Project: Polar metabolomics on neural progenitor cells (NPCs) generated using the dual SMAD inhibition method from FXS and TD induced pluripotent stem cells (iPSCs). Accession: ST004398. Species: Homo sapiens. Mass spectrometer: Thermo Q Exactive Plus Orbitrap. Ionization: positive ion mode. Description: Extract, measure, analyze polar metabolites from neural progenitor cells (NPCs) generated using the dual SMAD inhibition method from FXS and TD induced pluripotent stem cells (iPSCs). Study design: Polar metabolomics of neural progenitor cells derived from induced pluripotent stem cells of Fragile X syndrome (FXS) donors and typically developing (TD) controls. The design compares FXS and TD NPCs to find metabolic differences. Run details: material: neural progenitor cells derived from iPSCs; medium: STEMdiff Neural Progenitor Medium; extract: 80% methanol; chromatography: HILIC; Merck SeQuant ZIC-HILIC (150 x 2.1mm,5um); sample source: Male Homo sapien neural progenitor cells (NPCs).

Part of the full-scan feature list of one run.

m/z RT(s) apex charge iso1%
365.207 301 5.3e4 - -
232.075 301 5.1e4 - -
113.091 301 5.0e4 - -
170.129 301 4.0e4 - -
115.095 301 3.7e4 - -
120.066 302 2.0e5 - -
173.165 302 6.4e4 - -
99.075 302 5.5e4 - -
158.165 302 5.3e4 - -
78.956 302 5.1e4 - -
271.318 302 4.5e4 - -
251.069 302 4.3e4 - -
139.018 304 1.8e5 - -
188.176 304 1.1e5 - -
94.040 304 7.5e4 - -
70.066 304 4.3e4 - -
164.067 305 3.2e5 - -
201.052 305 8.9e4 - -
98.984 305 5.3e4 - -
218.936 305 4.9e4 - -
165.091 305 4.2e4 - -
182.118 305 4.1e4 - -
180.113 305 4.1e4 - -
113.048 307 3.2e5 - -
407.269 307 1.9e5 - -
112.054 307 1.6e5 - -
97.992 307 9.2e4 - -
201.123 307 7.4e4 - -
322.910 307 5.0e4 - -
186.944 307 3.7e4 - -
164.037 308 2.8e5 - -
146.027 308 2.2e5 - -
112.047 308 2.0e5 - -
95.024 308 1.1e5 - -
100.022 308 9.0e4 - -
448.290 308 6.5e4 - -
277.179 308 4.7e4 - -
129.102 309 4.2e5 - -
163.133 309 1.7e5 - -
212.164 309 7.6e4 - -
148.060 309 7.3e4 - -
124.041 309 7.2e4 - -
132.095 309 7.1e4 - -
205.086 309 6.8e4 - -
140.071 309 5.3e4 - -
168.102 309 5.1e4 - -
171.138 309 4.7e4 - -
122.081 311 3.5e5 - -
284.197 311 1.6e5 - -
242.175 311 1.4e5 - -
178.035 311 8.9e4 - -
217.154 311 6.8e4 - -
154.086 311 6.5e4 - -
150.027 311 4.6e4 - -
116.062 311 4.5e4 - -
184.073 311 4.4e4 - -
275.067 311 4.1e4 - -
190.107 312 2.9e5 - -
203.102 312 1.9e5 - -
195.088 312 1.9e5 - -
84.081 312 1.7e5 - -
253.085 312 1.3e5 - -
102.055 312 1.2e5 - -
186.076 312 6.7e4 - -
308.091 312 5.7e4 - -
132.096 314 1.8e5 - -
117.139 314 1.7e5 - -
262.165 314 1.7e5 - -
200.176 314 1.5e5 - -
277.151 314 5.5e4 - -
89.108 315 5.6e5 - -
122.071 315 5.3e5 - -
193.064 315 3.0e5 - -
173.128 315 2.3e5 - -
216.058 315 1.8e5 - -
258.108 315 1.4e5 - -
329.142 315 9.6e4 - -
142.948 315 7.1e4 - -
142.061 315 6.9e4 - -
187.108 315 5.7e4 - -
192.024 315 5.3e4 - -
514.249 315 4.9e4 - -
176.066 317 4.9e5 - -
193.095 317 1.9e5 - -
128.082 317 1.2e5 - -
210.079 317 1.0e5 - -
235.090 317 9.3e4 - -
348.174 317 8.8e4 - -
370.233 317 8.0e4 - -
141.051 317 7.6e4 - -
235.074 318 2.2e5 - -
158.081 318 1.5e5 - -
135.067 318 1.3e5 - -
236.124 318 1.0e5 - -
125.038 318 8.9e4 - -
221.092 318 7.1e4 - -
205.108 318 5.7e4 - -
203.223 318 4.6e4 - -
290.086 319 5.3e5 - -
100.040 319 1.7e5 - -
306.060 319 1.6e5 - -
101.035 319 7.8e4 - -
213.094 319 7.1e4 - -
285.094 319 6.4e4 - -
146.165 319 6.3e4 - -
186.124 319 4.1e4 - -
241.079 321 4.7e5 - -
466.196 321 2.5e5 - -
168.077 321 2.2e5 - -
312.111 321 7.8e4 - -
245.136 322 5.0e5 - -
99.056 322 5.0e5 - -
109.076 322 4.6e5 - -
136.087 322 4.3e5 - -
263.084 322 4.1e5 - -
111.056 322 3.7e5 - -
278.065 322 3.5e5 - -
87.092 322 3.2e5 - -
175.098 322 3.0e5 - -
107.061 322 3.0e5 - -
137.082 322 3.0e5 - -
149.082 322 2.9e5 - -
223.154 322 2.9e5 - -
115.087 322 2.8e5 - -
148.087 322 2.3e5 - -
149.074 322 2.3e5 - -
129.139 322 2.3e5 - -
159.100 322 2.2e5 - -
143.118 322 2.0e5 - -
284.206 322 1.8e5 - -
120.102 322 1.8e5 - -
138.103 322 1.7e5 - -
134.071 322 1.5e5 - -
139.087 322 1.5e5 - -
126.103 322 1.4e5 - -
150.102 322 1.3e5 - -
170.092 322 9.3e4 - -
161.082 322 8.8e4 - -
169.097 322 8.4e4 - -
136.112 322 7.5e4 - -
133.076 322 7.5e4 - -
141.077 322 7.2e4 - -
141.139 322 6.9e4 - -
302.114 324 4.2e5 - -
115.123 324 3.0e5 - -
227.113 324 2.5e5 - -
318.113 324 2.3e5 - -
138.066 324 2.0e5 - -
213.160 324 1.4e5 - -
208.100 324 1.1e5 - -
94.066 324 9.3e4 - -
753.254 327 3.2e5 - -
607.238 328 5.4e5 - -
977.381 328 5.0e5 - -
76.076 328 2.3e5 - -
506.203 331 3.0e5 - -
81.976 332 2.8e5 - -
79.477 334 5.3e5 - -
451.197 334 3.9e5 - -
221.095 335 5.4e5 - -
81.976 335 3.7e5 - -
240.008 336 5.0e5 - -
286.159 336 4.9e5 - -
472.179 336 4.0e5 - -
482.310 336 3.8e5 - -
133.134 341 5.4e5 - -
172.112 343 2.5e5 - -
608.237 343 2.2e5 - -
726.287 345 3.1e5 2 87
175.097 345 1.3e5 - -
109.076 346 4.3e5 - -
239.057 346 2.6e5 - -
409.211 346 2.2e5 - -
157.133 346 1.8e5 - -
360.180 346 1.4e5 - -
95.061 348 5.0e5 - -
101.108 348 4.7e5 - -
74.061 348 4.6e5 - -
239.068 348 4.2e5 - -
607.238 348 4.0e5 - -
488.190 348 2.5e5 - -
311.164 348 2.3e5 - -
390.152 348 2.1e5 - -
155.118 348 9.8e4 - -
753.254 349 3.5e5 - -
517.158 349 2.4e5 - -
269.099 349 1.7e5 - -
124.040 349 1.1e5 - -
129.066 349 1.1e5 - -
146.060 349 1.0e5 - -
759.267 350 5.1e5 - -
710.274 350 2.5e5 - -
502.186 350 1.9e5 - -
120.081 350 1.7e5 - -
164.092 350 1.5e5 - -
781.247 350 1.4e5 - -
84.056 350 1.4e5 - -
171.076 350 1.1e5 - -
214.253 350 7.1e4 - -
521.170 352 3.0e5 - -
